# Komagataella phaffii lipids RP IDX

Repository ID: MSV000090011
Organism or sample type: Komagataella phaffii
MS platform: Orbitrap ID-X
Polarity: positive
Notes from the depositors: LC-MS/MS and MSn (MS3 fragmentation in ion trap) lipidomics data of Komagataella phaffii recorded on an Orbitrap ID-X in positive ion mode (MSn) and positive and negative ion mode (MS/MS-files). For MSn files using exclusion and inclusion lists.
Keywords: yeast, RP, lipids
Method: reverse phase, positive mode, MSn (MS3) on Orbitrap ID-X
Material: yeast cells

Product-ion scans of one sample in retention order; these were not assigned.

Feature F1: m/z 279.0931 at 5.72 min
strong (>30%): 223.1620 251.0760
medium (5-30%): 58.9611 81.0710 148.9920 164.8931 166.8000 167.1100 172.1270 195.0891 200.9141 219.0210 222.7810 232.8560 250.2890
weak (<5%): 243.2720

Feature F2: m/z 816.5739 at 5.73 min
strong (>30%): 184.0490
medium (5-30%): 158.8961 219.2100 227.2810 288.7880 396.3551 409.0480 409.9370 500.3880 592.6560 612.4630 674.5110 679.9980 716.5870 782.7740 798.4850

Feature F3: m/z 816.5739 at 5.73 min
strong (>30%): 798.7191
medium (5-30%): 612.5901 680.7530 748.5530 748.9070 770.7330 782.3920 782.8080 799.6121
weak (<5%): 325.7840 408.7461 418.9771 544.6900 681.1450 702.6140 732.7860 742.5861 758.5860 770.2530 783.7890 789.1030 793.1020

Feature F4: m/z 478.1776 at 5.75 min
strong (>30%): 223.0421 299.0530 355.0521 371.0990
medium (5-30%): 73.0880 220.9830 225.0730 239.0070 281.0691 285.0210 297.1360
weak (<5%): 371.7971

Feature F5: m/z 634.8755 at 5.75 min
strong (>30%): 226.9301
medium (5-30%): 133.1730 147.0050 158.8910 252.8820 294.7480 363.0941 521.5101 531.1320
weak (<5%): 227.2850 243.0331 378.4290 430.4360 430.8880 431.3580 453.0750 520.2950

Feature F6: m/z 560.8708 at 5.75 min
strong (>30%): 288.9950
medium (5-30%): 220.8970 221.2081 356.7580 501.2821
weak (<5%): 121.0130 122.1330 322.9330 357.0860 425.0270 492.7640

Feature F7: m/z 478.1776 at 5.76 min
strong (>30%): 297.0822 355.0697 371.1011
medium (5-30%): 223.0633 239.0945 299.0616
weak (<5%): 147.1043 147.1108 147.1171 221.0838 281.0514 371.0736 373.0809

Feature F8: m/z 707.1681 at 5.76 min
strong (>30%): 222.9201 300.0070 345.1011 354.9880 357.0390 358.0401 359.0251 360.1131 361.0500 363.0110 432.0810 448.0560
medium (5-30%): 223.9460 285.0980 287.0170 360.6810 361.8400 372.8640 374.3441 433.9620 434.3170 489.9460

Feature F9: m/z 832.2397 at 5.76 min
strong (>30%): 355.0760
medium (5-30%): 250.8440 266.9380 280.9970 341.0460 429.1310 502.8671 503.3000 695.8011 730.1040 748.6591 763.8510 764.6930 785.8830 813.8350 815.3800 815.7410
weak (<5%): 264.9970 340.7350 696.7140 727.3930 743.9620

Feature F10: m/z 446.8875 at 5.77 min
strong (>30%): 242.9001 310.9100
medium (5-30%): 105.1030 107.1050 144.9270 148.9350 149.9860 151.9550 169.1060 172.9990 174.9971 224.9870 226.9500 242.2120 243.3050 283.3070 311.2300 317.1581 333.0211 344.9830 350.8500 429.3370

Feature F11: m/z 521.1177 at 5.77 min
strong (>30%): 223.0760 299.1150
medium (5-30%): 225.0010 226.9360 248.8150 270.8161 281.0300 299.8760 338.6700
weak (<5%): 221.2371 229.0430 255.0150 317.9880 338.3360 355.3591 424.8680 452.9910 475.4450

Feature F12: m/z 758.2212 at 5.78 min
strong (>30%): 281.0161 429.0430
medium (5-30%): 264.9820 281.8030 299.1200 340.9380 341.2730 354.9930 414.9570 499.0980 502.9870 503.3010 564.5570 621.7791 644.8791 689.6650 690.7190 711.9711
weak (<5%): 298.7710 325.1351 501.3110 608.7170

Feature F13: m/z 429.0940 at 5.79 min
strong (>30%): 73.0451 149.0690 325.0180 341.0570
medium (5-30%): 91.0790 147.0701 225.1501 359.0140
weak (<5%): 207.0770 325.8540 341.7360

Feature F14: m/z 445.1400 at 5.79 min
strong (>30%): 73.0281 149.0590 340.9680
medium (5-30%): 91.0600 147.0260 207.0060 220.9731 225.0760 324.9920 358.9680
weak (<5%): 209.0310 280.9701 284.8330 341.8490

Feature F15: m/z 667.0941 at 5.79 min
strong (>30%): 341.0121
medium (5-30%): 147.0191 149.1020 207.0520 221.0851 225.0200 266.8990 281.0520 284.9111 298.8820 324.9160 358.9310 401.1230
weak (<5%): 208.9920 354.9341 369.1001

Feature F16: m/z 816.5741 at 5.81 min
strong (>30%): 680.7480 782.6710 798.5920
medium (5-30%): 307.2340 476.9081 544.8870 596.5390 612.7971 652.6971 663.7450 676.4041 681.1100 748.1440 748.5300 748.9120 770.6320 778.7760 780.4410 784.7470 799.5580
weak (<5%): 526.9100 793.1750

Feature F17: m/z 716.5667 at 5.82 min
strong (>30%): 87.0350 89.0440 133.0331 209.1781 224.9520 245.2861 281.1720 291.2250 358.8080 397.4630 417.3260 501.0040 573.0850 573.4410
medium (5-30%): 130.9400 221.1970 296.8070 343.0170 361.3000 447.0210 573.9260 699.5200

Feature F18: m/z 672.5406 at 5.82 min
strong (>30%): 89.0250 133.0060 403.1400 529.4470
medium (5-30%): 105.0660 164.9051 190.9210 221.1281 241.2620 245.1080 286.1820 294.7910 309.1480 356.9020 357.2710 490.4710 514.9080 557.6730 567.3460 655.2990
weak (<5%): 474.3130 655.6420

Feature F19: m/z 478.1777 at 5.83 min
strong (>30%): 223.1570 297.1220 298.9410 355.1060 371.0461
medium (5-30%): 73.0120 132.9440 225.0290 238.9641 281.1230 285.0570 299.2901 350.1111 355.8820 370.6711 461.4290
weak (<5%): 74.0670 91.0471 131.0840 148.9440 233.7890 417.9090

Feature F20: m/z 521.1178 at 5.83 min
strong (>30%): 223.0260 225.0600 281.0040 298.7850
medium (5-30%): 105.0810 132.9790 248.9620 265.2940 270.9970 282.9380 285.0211 289.0770 299.1250 301.2540 317.0590 338.7600 415.0720 445.2960 453.1851 502.8920 503.2780 504.3100

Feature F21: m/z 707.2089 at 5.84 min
strong (>30%): 356.9890 357.8571 359.2670 361.8790 432.1660
medium (5-30%): 224.0350 224.9850 225.8070 226.9780 283.1800 356.0920 358.2050 358.7650 360.0900 360.9250 373.2401 374.2350 374.9501 430.9060 433.9420 448.2170 450.0000

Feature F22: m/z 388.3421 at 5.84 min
strong (>30%): 89.0900 111.1000 129.0920 132.9770 147.0090 371.1030
medium (5-30%): 71.0170 98.8610 101.0800 115.0510 166.8921 177.1160 185.0240 195.0840 206.9370 208.8410 241.0790 259.0920 327.2890 329.1410 370.1420 370.6711

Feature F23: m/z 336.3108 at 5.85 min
strong (>30%): 151.0580
medium (5-30%): 80.9750 89.0200 91.0020 97.0421 113.1480 170.9030 289.8100 301.3040 308.0611

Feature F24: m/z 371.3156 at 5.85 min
strong (>30%): 111.0140 129.1010 147.1120
medium (5-30%): 71.0230 91.1160 100.9270 285.1740 354.9730
weak (<5%): 73.0630 83.0800 225.1800 241.1330 246.2540 269.0370 353.2400

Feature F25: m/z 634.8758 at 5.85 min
strong (>30%): 226.9770 362.7550
medium (5-30%): 363.0720 384.7140 431.0271 555.0660 578.4191
weak (<5%): 85.0351 117.0050 177.0010 362.2470 430.6680 445.2150 589.3060

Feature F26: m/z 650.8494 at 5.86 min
strong (>30%): 242.9661 378.8340 446.8410 514.8151 582.8460 604.8380
medium (5-30%): 362.8010 375.3800 379.2760 430.8860 446.4471 492.0670 515.1650 566.6560 567.0261 592.4800 593.5690 608.4840 615.3561 622.6300 632.3340 633.3340

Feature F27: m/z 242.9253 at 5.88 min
strong (>30%): 69.0720 97.0070 106.8530 170.8740 182.7960
medium (5-30%): 56.9740 98.8520 117.9030 160.0331 163.0520 177.9770 201.2120 205.2500

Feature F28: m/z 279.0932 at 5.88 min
strong (>30%): 149.0800 167.0651 195.1811 219.1600 223.0420 250.8681
medium (5-30%): 56.9361 59.0301 81.0110 86.9481 137.0680 164.9380 176.9490 193.8200 195.9001 216.8750 233.0281 237.0750 251.9831

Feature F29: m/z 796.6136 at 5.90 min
strong (>30%): 227.2100
medium (5-30%): 90.9040 297.0530 613.4030 626.6130 660.4630 661.7160 750.5540
weak (<5%): 427.7711 478.5530

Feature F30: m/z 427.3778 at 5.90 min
strong (>30%): 85.0720 94.9540 111.0280 220.8880 268.9940 286.6980 410.4120
medium (5-30%): 137.1450 147.0740 180.9990 184.8330 205.0430 352.8210 409.3490

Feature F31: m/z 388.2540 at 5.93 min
strong (>30%): 111.0840 129.0910 146.9860
medium (5-30%): 89.0460 98.9390 101.0850 132.9371 159.0640 177.1670 252.9410 253.9470 259.1350 283.1520 289.9780 296.8230 304.9590 320.8271 371.3380

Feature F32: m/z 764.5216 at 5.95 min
strong (>30%): 492.8951 560.9040 628.9310 696.6251 696.9300
medium (5-30%): 288.8801 344.3920 355.1260 373.3210 415.9010 424.7010 425.0410 429.8401 489.9270 493.3380 504.4200 574.0630 581.0600 718.9540 729.1780 746.7560 748.2840

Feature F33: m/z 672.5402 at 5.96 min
strong (>30%): 403.0780 415.0650 529.3840 655.2670
medium (5-30%): 87.0400 88.9620 133.1191 162.9270 177.1160 209.2100 333.1440 357.1051 373.2710 410.7020 417.6850 431.2241 447.2160 511.1681 535.0040 551.1410 655.6830 657.0640

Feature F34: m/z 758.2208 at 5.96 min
strong (>30%): 280.9940 503.1040
medium (5-30%): 248.8850 264.9830 266.9740 340.9600 355.0831 415.0490 429.1391 429.8620 498.8560 573.6061 621.8641 622.7900 689.7630 711.8640 722.7360
weak (<5%): 313.2951 539.6300 675.1700 712.5560 726.8091

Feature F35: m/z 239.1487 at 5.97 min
strong (>30%): 89.0740 118.9940 133.0190
medium (5-30%): 105.0990 109.0450 117.0140 126.9450 145.0261 148.8800 156.0500 166.0480 177.2060 179.2030 194.9900 221.1290

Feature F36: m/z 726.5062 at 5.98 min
strong (>30%): 184.0470
medium (5-30%): 226.8360 314.9680 387.0030 708.7780

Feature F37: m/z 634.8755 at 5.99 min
strong (>30%): 227.0000 295.0271
medium (5-30%): 158.9230 288.8920 337.2070 347.0420 362.8950 430.7320
weak (<5%): 153.9880 204.8420 242.8740 424.8110 452.4341 549.7060 593.4710

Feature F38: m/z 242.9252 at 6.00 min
strong (>30%): 106.9170 174.9530
medium (5-30%): 182.9281 201.0980 225.1790 226.2160
weak (<5%): 197.0740 202.0021 211.1290 215.0311

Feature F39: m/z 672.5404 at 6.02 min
strong (>30%): 529.3790 655.5131
medium (5-30%): 403.1600 530.0090 536.9401 551.4790 604.8591 655.1080 656.1650
weak (<5%): 269.1370 313.0580 335.3430 353.3101 401.3880 459.0601 461.2410 523.4140 611.3401 612.5100 637.3550 654.4951 656.8200

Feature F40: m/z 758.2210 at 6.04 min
strong (>30%): 281.0370 415.0760 429.0440 503.1170
medium (5-30%): 248.8841 264.8340 266.9130 340.9831 354.9021 645.8400 689.4530 689.8160 690.6291
weak (<5%): 299.0810 358.2670 443.0921 477.1350 493.3010 617.7000 622.6890 631.3670 712.0541

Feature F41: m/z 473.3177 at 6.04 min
strong (>30%): 361.2370 417.2930
medium (5-30%): 200.8510 268.9340 305.2260 417.9700
weak (<5%): 278.8990 304.9030 328.8730 357.2450 360.8330 362.1290 418.7150 426.9400 428.4930 432.7570

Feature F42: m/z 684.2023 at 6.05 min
strong (>30%): 358.9890 429.0540
medium (5-30%): 105.0020 122.8460 220.8680 221.2080 223.2760 238.9460 260.0891 281.1470 341.1250 354.9980 357.2230 400.8000 413.9071 522.4291 533.4321 548.2861

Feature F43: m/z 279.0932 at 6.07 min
strong (>30%): 279.0951
medium (5-30%): 149.0191 195.0310 201.1211 219.0380 223.1130 233.0880
weak (<5%): 91.0431 164.9190 176.9820 178.8811 205.1560 206.9210 224.2620 251.0910

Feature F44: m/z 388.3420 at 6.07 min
strong (>30%): 111.0120 129.0140 147.0750 371.2780
medium (5-30%): 71.0130 89.0031 101.0211 132.8700 158.9260 205.1200 226.9150 252.9201 259.2480 283.2760 301.1870 306.8490 343.1081 353.1601 370.8781
weak (<5%): 135.0341 319.9990

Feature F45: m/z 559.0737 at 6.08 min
strong (>30%): 218.9561 227.0701 283.9920 296.9280 334.9620 362.8920 461.0180 490.8140 513.0160
medium (5-30%): 271.9900

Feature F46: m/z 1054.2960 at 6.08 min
strong (>30%): 221.1441 299.1570 355.1360 359.1510
medium (5-30%): 148.9491 164.9390 224.8100 281.1030 295.0470 300.0060 313.0380 357.0080 424.6831 429.3290 448.7170 458.9790 475.0070 502.9840 556.5010 603.2300 687.6971 907.7250

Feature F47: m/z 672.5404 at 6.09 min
strong (>30%): 529.3231 655.4560
medium (5-30%): 89.0380 120.9290 130.9731 133.0690 165.0870 177.0920 190.9150 246.7770 291.0430 297.3010 299.0941 299.9200 315.3060 332.7820 419.1641 423.4290 530.0880 530.6020 539.4490 565.9090

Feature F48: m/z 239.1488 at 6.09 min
strong (>30%): 89.0310
medium (5-30%): 90.9710 103.0500 133.0470 149.0390 163.1090 176.1580 182.8570 216.1690 221.1651
weak (<5%): 180.9671

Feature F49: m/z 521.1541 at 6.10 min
strong (>30%): 223.0650 224.9991 281.0870
medium (5-30%): 73.0800 147.0770 149.0591 207.1040 209.0020 299.1010 327.0540 401.0670
weak (<5%): 221.0780 226.9980 415.0461

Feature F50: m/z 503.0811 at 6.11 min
strong (>30%): 149.0181 281.0210 299.0751
medium (5-30%): 105.0850 147.1350 148.1890 220.9820 239.2630 326.9550 345.8340 359.3370
weak (<5%): 282.2310 295.0650 298.2910 300.2050 344.9670 498.8820

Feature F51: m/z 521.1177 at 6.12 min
strong (>30%): 223.0632 281.0507 299.0613
medium (5-30%): 147.0995 147.1062 147.1137 147.1204 297.0826 415.0372 503.1061 512.2939
weak (<5%): 76.0281 147.0434 283.3172 392.3341 438.8238

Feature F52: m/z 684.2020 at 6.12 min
strong (>30%): 358.9980 429.2230
medium (5-30%): 88.9600 147.0120 167.0350 177.1850 221.0800 224.9360 234.8230 239.1110 280.9210 285.1030 295.1040 299.0500 299.9420 355.0730 359.8820 462.8090 569.6330 609.6201 650.1570 667.4030

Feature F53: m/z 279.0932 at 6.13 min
strong (>30%): 148.9420 201.0740 223.0781 250.9860
medium (5-30%): 86.9150 91.0010 122.8891 127.0151 160.0470 167.0620 173.1751 195.0500 205.0740 218.8301 221.0750 249.8690

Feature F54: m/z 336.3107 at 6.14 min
strong (>30%): 89.1060 151.1340
medium (5-30%): 90.9030 139.0221 179.0850 207.1671 226.9290 247.1071 290.0221
weak (<5%): 82.9910

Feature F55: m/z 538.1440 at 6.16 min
strong (>30%): 223.0635 281.0510 299.0616
medium (5-30%): 147.0985 147.1052 147.1120 297.0823 503.1077 521.1180
weak (<5%): 78.0548 147.1187 239.1579

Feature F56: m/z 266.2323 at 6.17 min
strong (>30%): 99.0290
medium (5-30%): 56.9680 73.0410 88.9990 124.9210 140.0490 213.2380 239.0860 249.0970
weak (<5%): 109.0080

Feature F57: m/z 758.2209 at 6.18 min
strong (>30%): 281.0680 429.0140 503.0710
medium (5-30%): 248.8991 264.9880 266.9481 298.8140 325.1411 340.8890 341.1900 354.8000 355.1740 362.9171 414.9240 498.8490 502.7390 622.6451 689.6800 690.4130 690.7720 711.6830 713.7661

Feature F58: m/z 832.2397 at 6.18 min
strong (>30%): 220.9730 354.9840
medium (5-30%): 132.9640 148.9730 224.9990 281.0140 287.7450 295.2390 299.0140 344.9230 358.9920 378.7631 424.0080 424.9180 428.7680 458.6991 470.3090 544.8270 636.5731 687.3390 717.0911 815.3460

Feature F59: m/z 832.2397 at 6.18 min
strong (>30%): 281.0170 354.9980
medium (5-30%): 266.8770 285.1600 341.0280 355.3450 415.0361 429.1371 503.0961 577.3460 661.4160 674.5020 683.2400 687.5220 695.7180 715.6771 763.6060 763.9090 785.6880 786.5420 803.4580 815.4730

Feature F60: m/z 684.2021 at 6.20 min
strong (>30%): 91.0690 220.9920 354.9921 359.0940 428.9520 429.2861
medium (5-30%): 133.1740 149.0220 216.8840 223.0730 224.9140 225.2740 227.2590 281.1290 295.1050 341.1380 357.1780 378.6780 430.1701 480.9631 547.9220 579.9640
